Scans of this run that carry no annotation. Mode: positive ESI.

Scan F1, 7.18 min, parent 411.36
105.070 [0.12];
107.086 [0.22];
109.065 [0.10];
109.102 [0.37];
111.117 [0.13];
119.085 [0.15];
121.101 [0.26];
123.117 [0.17];
131.086 [0.10];
133.101 [0.18];
135.117 [0.23];
137.132 [0.14];
145.101 [0.23];
147.117 [0.28];
149.133 [0.12];
157.101 [0.27];
159.117 [0.55];
161.132 [0.26];
171.117 [0.12];
173.132 [0.23];
175.112 [0.14];
183.117 [0.10];
185.132 [0.14];
187.148 [0.18];
197.133 [0.12];
199.149 [0.15];
201.163 [0.14];
211.148 [0.20];
213.163 [0.15];
225.165 [0.13];
239.180 [0.12];
253.195 [0.23];
257.191 [0.10];
271.207 [0.13];
393.351 [0.93];
411.364 [1.00]

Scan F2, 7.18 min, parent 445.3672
107.086 [0.46];
109.101 [0.53];
111.117 [0.33];
119.086 [0.29];
121.101 [0.48];
123.117 [0.36];
131.085 [0.23];
133.101 [0.34];
135.117 [0.38];
145.101 [0.52];
147.117 [0.47];
149.132 [0.24];
159.117 [0.35];
161.132 [0.25];
163.148 [0.23];
173.096 [0.31];
173.132 [0.27];
185.132 [0.28];
187.148 [0.28];
191.106 [0.24];
199.148 [0.28];
215.143 [0.27];
227.143 [0.24];
241.195 [0.25];
245.153 [0.27];
247.241 [0.25];
251.180 [0.36];
255.174 [0.42];
269.190 [0.65];
273.184 [0.37];
287.200 [0.64];
381.351 [0.33];
391.335 [0.47];
409.346 [0.89];
427.357 [1.00];
445.370 [0.37]

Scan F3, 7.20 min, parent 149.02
105.034 [0.67];
107.086 [0.02];
121.029 [0.18];
121.101 [0.03];
131.049 [0.03];
149.023 [1.00]

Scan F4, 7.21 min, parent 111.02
102.957 [1.00]

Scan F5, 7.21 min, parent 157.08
111.081 [0.02];
115.964 [1.00];
116.972 [0.03];
121.101 [0.03];
133.975 [0.18];
139.075 [0.03];
139.112 [0.05];
157.084 [0.40]

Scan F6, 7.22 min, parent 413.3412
105.070 [0.08];
107.086 [0.24];
109.101 [0.30];
111.117 [0.14];
119.086 [0.08];
121.101 [0.40];
123.117 [0.18];
133.101 [0.17];
135.117 [0.97];
137.132 [0.11];
145.101 [0.10];
147.116 [0.10];
149.132 [0.26];
151.112 [0.04];
151.148 [0.04];
159.117 [0.22];
161.132 [0.07];
163.148 [0.48];
173.132 [0.12];
175.148 [0.04];
177.164 [0.28];
185.133 [0.03];
187.148 [0.10];
191.180 [0.11];
199.148 [0.04];
201.164 [0.09];
205.195 [0.07];
213.163 [0.11];
215.179 [0.03];
219.210 [0.03];
255.211 [0.08];
275.273 [1.00];
301.140 [0.09];
395.335 [0.04];
395.370 [0.26];
413.340 [0.10]

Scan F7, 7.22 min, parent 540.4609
110.097 [0.06];
111.118 [0.02];
120.081 [0.12];
121.065 [0.05];
126.091 [0.20];
133.087 [0.04];
138.091 [1.00];
139.075 [0.19];
156.102 [0.73];
167.160 [0.03];
174.112 [0.35];
358.936 [0.03];
504.439 [0.06];
522.451 [0.49];
530.136 [0.03];
540.467 [0.30]

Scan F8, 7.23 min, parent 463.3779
104.966 [0.46];
109.102 [1.00];
111.117 [0.45];
119.086 [0.69];
121.101 [0.58];
123.117 [0.72];
133.101 [0.76];
135.117 [0.55];
145.101 [0.50];
147.117 [0.77];
161.133 [0.46];
165.091 [0.58];
173.133 [0.63];
177.092 [0.49];
221.005 [0.43];
381.350 [0.92];
409.344 [0.90];
427.358 [0.80];
445.364 [0.79]

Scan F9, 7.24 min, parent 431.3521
105.070 [0.03];
107.086 [0.16];
109.102 [0.16];
111.117 [0.05];
121.101 [0.27];
123.080 [0.03];
123.117 [0.11];
125.133 [0.03];
133.101 [0.08];
135.117 [0.52];
137.133 [0.05];
145.102 [0.04];
149.133 [0.19];
159.117 [0.05];
163.148 [0.24];
173.133 [0.03];
177.164 [0.17];
185.132 [0.03];
187.149 [0.03];
191.179 [0.09];
199.147 [0.03];
205.195 [0.04];
213.164 [0.05];
219.209 [0.03];
227.179 [0.04];
269.190 [0.02];
273.185 [0.04];
275.243 [0.04];
275.273 [1.00];
287.199 [0.08];
367.335 [0.05];
377.320 [0.03];
385.345 [0.03];
395.327 [0.07];
413.336 [0.24];
413.388 [0.03]

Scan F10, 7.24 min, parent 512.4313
109.102 [0.02];
110.097 [0.13];
111.081 [0.03];
120.081 [0.08];
121.065 [0.12];
121.101 [0.02];
126.092 [0.26];
138.091 [1.00];
139.075 [0.19];
144.102 [0.02];
156.102 [0.83];
161.131 [0.02];
174.112 [0.25];
175.148 [0.05];
176.152 [0.05];
187.148 [0.03];
201.164 [0.03];
203.179 [0.06];
204.184 [0.03];
356.351 [0.02];
471.338 [0.02];
476.410 [0.07];
494.419 [0.58];
512.431 [0.41]

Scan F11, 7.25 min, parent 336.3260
100.076 [0.14];
105.070 [0.12];
107.086 [0.25];
109.102 [0.84];
111.081 [0.07];
111.117 [0.25];
114.091 [0.21];
119.086 [0.16];
121.101 [0.37];
123.117 [0.41];
125.096 [0.13];
128.107 [0.15];
133.101 [0.19];
135.117 [0.38];
137.096 [0.05];
137.133 [0.24];
139.112 [0.06];
142.123 [0.06];
147.117 [0.18];
149.132 [0.30];
151.112 [0.05];
151.148 [0.07];
161.132 [0.18];
163.148 [0.15];
165.128 [0.04];
175.148 [0.15];
189.164 [0.12];
191.179 [0.07];
198.185 [0.06];
203.180 [0.05];
217.197 [0.04];
219.210 [0.05];
235.206 [0.06];
301.289 [0.37];
319.299 [1.00];
336.326 [0.06]

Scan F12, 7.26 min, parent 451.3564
105.070 [0.14];
107.086 [0.29];
109.101 [0.42];
119.086 [0.21];
121.101 [0.33];
123.117 [0.29];
133.101 [0.23];
135.117 [0.23];
137.132 [0.30];
145.101 [0.15];
147.117 [0.25];
149.132 [0.23];
159.117 [0.15];
161.133 [0.22];
163.148 [0.15];
171.116 [0.12];
173.133 [0.20];
175.148 [0.37];
177.164 [0.25];
185.132 [0.13];
187.148 [0.90];
189.164 [0.29];
191.179 [0.12];
199.148 [0.15];
201.164 [1.00];
203.179 [0.49];
213.163 [0.21];
215.179 [0.29];
217.195 [0.17];
239.179 [0.22];
241.195 [0.31];
253.194 [0.13];
255.210 [0.16];
267.210 [0.12];
391.335 [0.69];
451.358 [0.18]

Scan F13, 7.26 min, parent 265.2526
107.086 [0.40];
109.101 [0.58];
111.080 [0.08];
111.117 [0.31];
118.853 [0.05];
121.101 [0.71];
123.117 [0.36];
135.117 [0.67];
137.133 [0.07];
149.023 [0.06];
149.132 [0.47];
151.148 [0.08];
163.148 [0.41];
165.164 [0.09];
177.091 [0.04];
177.164 [0.20];
191.179 [0.09];
195.174 [0.04];
205.195 [0.05];
247.242 [0.82];
265.252 [1.00]

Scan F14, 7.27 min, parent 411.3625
105.070 [0.17];
107.086 [0.35];
109.065 [0.20];
109.101 [0.51];
111.117 [0.17];
119.086 [0.26];
121.101 [0.41];
123.117 [0.31];
133.101 [0.37];
135.117 [0.44];
137.133 [0.20];
145.101 [0.23];
147.116 [0.39];
149.133 [0.42];
157.101 [0.37];
159.117 [0.67];
161.132 [0.71];
163.148 [0.26];
173.133 [0.50];
175.148 [0.28];
177.164 [0.41];
187.148 [0.20];
189.164 [0.20];
197.132 [0.19];
199.148 [0.23];
201.164 [0.26];
203.179 [0.31];
213.163 [0.19];
225.163 [0.15];
227.179 [0.14];
239.180 [0.20];
253.195 [0.17];
257.189 [0.14];
351.305 [0.20];
393.352 [0.93];
411.363 [1.00]

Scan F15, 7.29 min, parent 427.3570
107.086 [0.30];
109.101 [0.89];
111.117 [0.14];
119.086 [0.16];
121.101 [0.57];
123.117 [0.31];
133.101 [0.16];
135.117 [0.29];
137.133 [0.22];
145.101 [0.11];
147.117 [0.21];
149.132 [0.33];
153.091 [0.20];
159.117 [0.09];
161.132 [0.12];
163.148 [0.21];
167.107 [0.13];
173.096 [0.10];
175.148 [0.15];
189.164 [0.09];
191.179 [0.12];
199.148 [0.09];
201.164 [0.09];
203.179 [0.12];
205.195 [0.87];
209.153 [0.12];
217.195 [0.21];
223.169 [0.11];
231.211 [0.17];
245.226 [0.09];
269.190 [0.12];
303.232 [0.10];
381.351 [0.10];
391.333 [0.11];
409.346 [0.34];
427.358 [1.00]

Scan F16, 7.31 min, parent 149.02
105.034 [0.57];
121.029 [0.18];
121.101 [0.02];
131.049 [0.04];
149.023 [1.00]

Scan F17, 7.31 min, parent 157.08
115.964 [1.00];
121.101 [0.02];
133.975 [0.21];
139.112 [0.03];
157.084 [0.33]

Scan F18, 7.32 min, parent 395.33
105.070 [0.29];
107.086 [0.27];
109.101 [0.51];
111.117 [0.11];
119.086 [0.18];
121.102 [0.18];
123.117 [0.18];
125.133 [0.17];
131.086 [0.18];
133.101 [0.61];
135.117 [0.22];
137.133 [0.08];
145.101 [0.70];
147.117 [0.53];
149.132 [0.08];
157.101 [0.21];
159.117 [1.00];
161.132 [0.26];
163.148 [0.07];
173.133 [0.43];
185.133 [0.20];
187.148 [0.11];
197.132 [0.07];
199.148 [0.36];
201.164 [0.17];
211.147 [0.17];
213.163 [0.33];
227.180 [0.08];
241.195 [0.11];
251.179 [0.24];
253.195 [0.18];
255.211 [0.08];
269.190 [0.10];
293.227 [0.09];
307.241 [0.08];
377.320 [0.19]

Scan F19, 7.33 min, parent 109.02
109.065 [0.48];
109.076 [1.00];
109.084 [0.14];
109.101 [0.79]

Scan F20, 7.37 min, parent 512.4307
108.992 [0.03];
109.101 [0.05];
110.096 [0.06];
111.081 [0.04];
120.081 [0.05];
121.065 [0.05];
126.091 [0.26];
138.091 [1.00];
139.075 [0.13];
154.086 [0.04];
156.102 [0.62];
174.113 [0.28];
426.766 [0.04];
458.397 [0.05];
494.420 [0.46];
512.435 [0.30]

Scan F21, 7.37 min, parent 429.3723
105.070 [0.18];
107.086 [0.28];
109.101 [0.43];
111.117 [0.22];
121.101 [0.19];
123.117 [0.34];
133.101 [0.30];
135.117 [0.33];
137.132 [0.18];
145.101 [0.27];
147.117 [0.31];
149.133 [0.21];
157.101 [0.29];
159.117 [0.42];
161.132 [0.21];
163.148 [0.19];
173.132 [0.18];
175.112 [0.22];
183.117 [0.16];
185.132 [0.23];
187.148 [0.20];
189.163 [0.15];
197.133 [0.15];
199.149 [0.32];
211.148 [0.16];
225.165 [0.17];
227.178 [0.21];
229.159 [0.19];
239.179 [0.17];
253.194 [0.31];
255.211 [0.15];
257.190 [0.17];
271.205 [0.25];
393.352 [1.00];
411.363 [0.80];
429.374 [0.38]

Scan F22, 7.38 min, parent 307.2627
105.070 [0.08];
107.086 [0.15];
109.101 [1.00];
119.086 [0.12];
121.101 [0.31];
123.081 [0.05];
123.117 [0.65];
131.086 [0.11];
133.101 [0.16];
135.117 [0.21];
137.096 [0.08];
137.132 [0.29];
145.101 [0.11];
147.117 [0.15];
149.096 [0.05];
149.132 [0.17];
151.112 [0.06];
151.148 [0.10];
159.117 [0.13];
161.133 [0.15];
163.112 [0.08];
163.148 [0.14];
165.127 [0.07];
165.164 [0.05];
173.132 [0.20];
177.128 [0.07];
177.164 [0.11];
179.142 [0.06];
187.148 [0.15];
191.143 [0.06];
201.164 [0.05];
205.158 [0.05];
219.211 [0.06];
243.210 [0.32];
261.221 [0.28];
307.263 [0.20]

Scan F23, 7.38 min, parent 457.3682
107.086 [0.06];
109.102 [0.11];
119.086 [0.02];
121.101 [0.08];
123.117 [0.14];
133.101 [0.05];
135.117 [0.06];
137.132 [0.31];
149.133 [0.04];
151.148 [0.04];
161.132 [0.05];
163.148 [0.05];
165.091 [0.05];
175.148 [0.16];
177.163 [0.05];
179.107 [0.04];
191.180 [0.05];
193.122 [0.05];
203.144 [0.05];
203.179 [0.06];
217.194 [0.04];
221.154 [0.13];
241.196 [0.04];
243.211 [0.39];
245.226 [0.09];
289.216 [0.05];
301.216 [0.26];
303.232 [0.12];
315.233 [0.08];
329.247 [0.05];
343.263 [0.05];
393.351 [0.13];
411.362 [0.46];
421.346 [0.11];
439.357 [1.00];
457.364 [0.07]

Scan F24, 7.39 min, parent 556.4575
105.070 [0.10];
107.085 [0.09];
109.102 [0.28];
110.097 [0.07];
111.081 [0.08];
121.065 [0.07];
121.101 [0.11];
123.117 [0.09];
126.092 [0.24];
133.065 [0.07];
133.101 [0.10];
135.117 [0.12];
137.132 [0.10];
138.091 [1.00];
139.076 [0.24];
145.101 [0.09];
149.132 [0.32];
156.102 [0.75];
161.132 [0.07];
163.111 [0.13];
167.143 [0.13];
174.112 [0.24];
181.123 [0.06];
214.108 [0.10];
227.128 [0.26];
233.081 [0.11];
259.190 [0.56];
263.234 [0.07];
300.291 [0.07];
313.275 [0.60];
337.272 [0.42];
364.356 [0.06];
520.436 [0.11];
521.415 [0.07];
538.447 [0.38];
556.454 [0.31]

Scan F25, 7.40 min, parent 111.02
102.957 [1.00];
106.015 [0.17]

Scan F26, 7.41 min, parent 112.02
100.957 [1.00];
104.952 [0.40];
107.013 [0.23]

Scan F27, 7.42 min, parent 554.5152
105.070 [0.03];
109.101 [0.08];
112.076 [0.02];
119.086 [0.03];
121.101 [0.04];
123.117 [0.08];
133.086 [0.04];
133.101 [0.03];
135.117 [0.04];
250.252 [0.11];
262.252 [0.15];
280.263 [1.00];
283.193 [0.02];
298.273 [0.53];
316.285 [0.03];
411.898 [0.02];
536.503 [0.03];
549.126 [0.02]

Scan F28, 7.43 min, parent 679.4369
111.081 [0.01];
119.113 [0.01];
125.096 [0.02];
175.096 [0.01];
178.127 [0.01];
189.112 [0.01];
193.082 [0.01];
197.078 [0.10];
211.073 [0.01];
211.093 [0.09];
213.111 [0.06];
227.127 [0.07];
235.094 [0.01];
249.109 [0.01];
288.204 [0.01];
423.198 [0.21];
468.568 [0.01];
469.350 [0.01];
483.366 [0.03];
491.334 [0.23];
505.349 [0.24];
679.438 [1.00]

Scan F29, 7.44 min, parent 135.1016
107.049 [0.21];
107.086 [1.00]

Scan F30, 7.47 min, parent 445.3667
105.070 [0.26];
107.086 [0.61];
109.101 [0.82];
111.117 [0.31];
119.086 [0.45];
121.101 [0.72];
123.117 [0.36];
133.101 [0.41];
135.117 [0.55];
137.133 [0.28];
145.101 [0.63];
147.117 [0.53];
149.132 [0.31];
157.101 [0.28];
159.117 [0.38];
161.132 [0.28];
173.132 [0.38];
185.132 [0.28];
187.148 [0.29];
191.106 [0.33];
199.148 [0.26];
213.164 [0.27];
227.143 [0.32];
233.153 [0.26];
241.195 [0.28];
245.154 [0.29];
251.180 [0.34];
255.174 [0.28];
269.190 [0.57];
273.185 [0.36];
287.200 [1.00];
381.351 [0.37];
391.335 [0.43];
409.347 [0.66];
427.357 [0.88];
445.367 [0.34]

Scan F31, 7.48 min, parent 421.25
109.102 [0.08];
121.101 [0.03];
123.116 [0.02];
133.101 [0.03];
135.117 [0.03];
137.132 [0.02];
149.133 [0.02];
171.116 [0.02];
173.132 [0.02];
189.163 [0.02];
191.179 [0.02];
215.143 [0.03];
283.205 [0.05];
313.251 [0.04];
327.268 [0.18];
335.166 [0.11];
337.182 [0.27];
339.197 [0.20];
353.177 [0.03];
355.192 [0.22];
357.208 [1.00];
375.219 [0.38];
393.230 [0.02];
393.312 [0.07];
403.336 [0.08]

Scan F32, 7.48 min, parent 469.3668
107.086 [0.12];
109.102 [0.37];
119.086 [0.05];
121.101 [0.12];
123.117 [0.44];
133.101 [0.06];
135.117 [0.09];
137.132 [1.00];
147.117 [0.05];
149.132 [0.12];
151.148 [0.10];
159.117 [0.04];
161.132 [0.06];
163.147 [0.05];
171.117 [0.23];
173.132 [0.26];
175.148 [0.05];
177.164 [0.05];
179.179 [0.12];
187.148 [0.06];
189.164 [0.06];
191.179 [0.05];
199.148 [0.12];
201.164 [0.21];
203.180 [0.06];
205.194 [0.04];
213.164 [0.10];
229.158 [0.10];
231.138 [0.06];
241.193 [0.05];
259.205 [0.04];
351.304 [0.19];
381.352 [0.06];
391.335 [0.09];
409.345 [0.38];
469.365 [0.71]

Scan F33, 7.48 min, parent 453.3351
107.086 [0.02];
109.101 [0.11];
119.086 [0.02];
121.101 [0.06];
123.117 [0.09];
133.101 [0.04];
135.117 [0.07];
137.132 [0.20];
149.096 [0.04];
149.132 [0.04];
161.134 [0.03];
173.132 [0.06];
175.148 [0.06];
187.148 [0.02];
189.127 [0.06];
189.163 [0.04];
199.148 [0.04];
201.127 [0.04];
201.164 [0.02];
203.143 [0.02];
213.163 [0.06];
215.180 [0.02];
229.122 [0.05];
241.195 [0.03];
243.210 [0.06];
255.211 [0.02];
269.226 [0.03];
279.173 [0.04];
297.184 [0.05];
353.282 [0.04];
393.356 [0.08];
407.331 [0.08];
417.315 [0.10];
435.324 [0.48];
435.372 [0.03];
453.334 [1.00]

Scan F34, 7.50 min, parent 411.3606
105.070 [0.20];
107.086 [0.28];
109.065 [0.50];
109.101 [0.47];
111.117 [0.20];
121.101 [0.27];
123.117 [0.39];
127.075 [0.11];
131.085 [0.11];
133.101 [0.29];
135.117 [0.26];
137.132 [0.10];
145.101 [0.32];
147.117 [0.33];
149.132 [0.20];
157.101 [0.30];
159.117 [0.51];
161.133 [0.36];
171.117 [0.24];
173.132 [0.25];
175.111 [0.18];
175.149 [0.11];
177.128 [0.22];
185.132 [0.27];
187.148 [0.11];
199.148 [0.23];
201.164 [0.23];
211.148 [0.22];
213.164 [0.34];
225.163 [0.21];
253.195 [0.49];
255.211 [0.19];
271.205 [0.24];
295.242 [0.19];
393.352 [1.00];
411.364 [0.96]

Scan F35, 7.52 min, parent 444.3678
109.101 [0.14];
111.117 [0.07];
113.060 [0.04];
115.076 [0.08];
123.117 [0.09];
125.060 [1.00];
125.132 [0.02];
137.132 [0.05];
143.070 [0.65];
267.268 [0.07]

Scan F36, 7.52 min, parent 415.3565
107.086 [0.05];
109.101 [0.08];
111.117 [0.03];
121.065 [0.10];
121.101 [0.04];
123.117 [0.05];
133.101 [0.03];
135.117 [0.05];
137.133 [0.03];
145.101 [0.04];
147.117 [0.03];
149.096 [0.03];
149.132 [0.04];
157.101 [0.05];
159.117 [0.06];
161.096 [0.04];
163.111 [0.03];
173.133 [0.04];
175.112 [0.09];
175.148 [0.03];
177.127 [0.03];
177.164 [0.03];
185.132 [0.03];
187.148 [0.03];
189.127 [0.03];
213.163 [0.04];
215.143 [0.03];
229.158 [0.03];
239.179 [0.03];
253.194 [0.03];
271.205 [0.03];
339.305 [0.03];
357.314 [0.03];
379.336 [0.14];
397.346 [0.30];
415.357 [1.00]

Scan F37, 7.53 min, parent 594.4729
107.086 [0.06];
109.101 [0.08];
111.117 [0.04];
121.101 [0.07];
123.117 [0.04];
133.101 [0.05];
135.117 [0.20];
147.117 [0.32];
149.132 [0.07];
161.133 [0.29];
175.148 [0.16];
184.073 [0.04];
189.163 [0.14];
196.061 [0.04];
203.180 [0.14];
215.179 [0.05];
217.195 [0.06];
229.197 [0.05];
243.211 [0.19];
287.273 [0.06];
397.382 [1.00]

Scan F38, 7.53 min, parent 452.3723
109.102 [0.02];
133.086 [0.03];
133.101 [0.02];
137.096 [0.02];
154.123 [0.03];
155.106 [0.12];
178.149 [0.02];
189.082 [0.02];
196.133 [0.11];
339.289 [0.03];
348.691 [0.02];
404.354 [0.11];
416.352 [0.08];
417.363 [0.02];
434.363 [1.00]

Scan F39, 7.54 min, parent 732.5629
105.070 [0.03];
107.086 [0.06];
109.101 [0.08];
119.086 [0.11];
121.101 [0.06];
123.117 [0.05];
133.086 [0.02];
133.101 [0.07];
135.117 [0.09];
147.117 [0.05];
161.132 [0.05];
163.148 [0.02];
184.073 [0.17];
219.211 [0.02];
233.226 [0.03];
245.226 [0.15];
250.253 [0.06];
262.253 [1.00];
263.237 [0.18];
268.263 [0.03];
272.258 [0.13];
280.263 [0.95];
298.274 [0.36];
314.268 [0.03];
316.285 [0.09];
516.479 [0.03];
534.488 [0.31];
552.499 [0.79]

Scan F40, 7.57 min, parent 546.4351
107.086 [0.06];
109.101 [0.07];
111.117 [0.04];
123.117 [0.03];
125.096 [0.38];
135.081 [0.03];
153.091 [0.05];
171.101 [0.17];
189.112 [0.52];
227.127 [1.00];
245.138 [0.46];
341.305 [0.57];
511.399 [0.27]

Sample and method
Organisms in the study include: Homo sapiens, Felis catus
Instrument: qExactive
Preparation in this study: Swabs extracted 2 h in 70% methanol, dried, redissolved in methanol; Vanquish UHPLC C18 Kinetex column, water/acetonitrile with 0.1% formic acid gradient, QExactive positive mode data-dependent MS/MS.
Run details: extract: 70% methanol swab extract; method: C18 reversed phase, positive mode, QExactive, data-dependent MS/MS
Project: Fermentation Festival Samples GNPS
Accession: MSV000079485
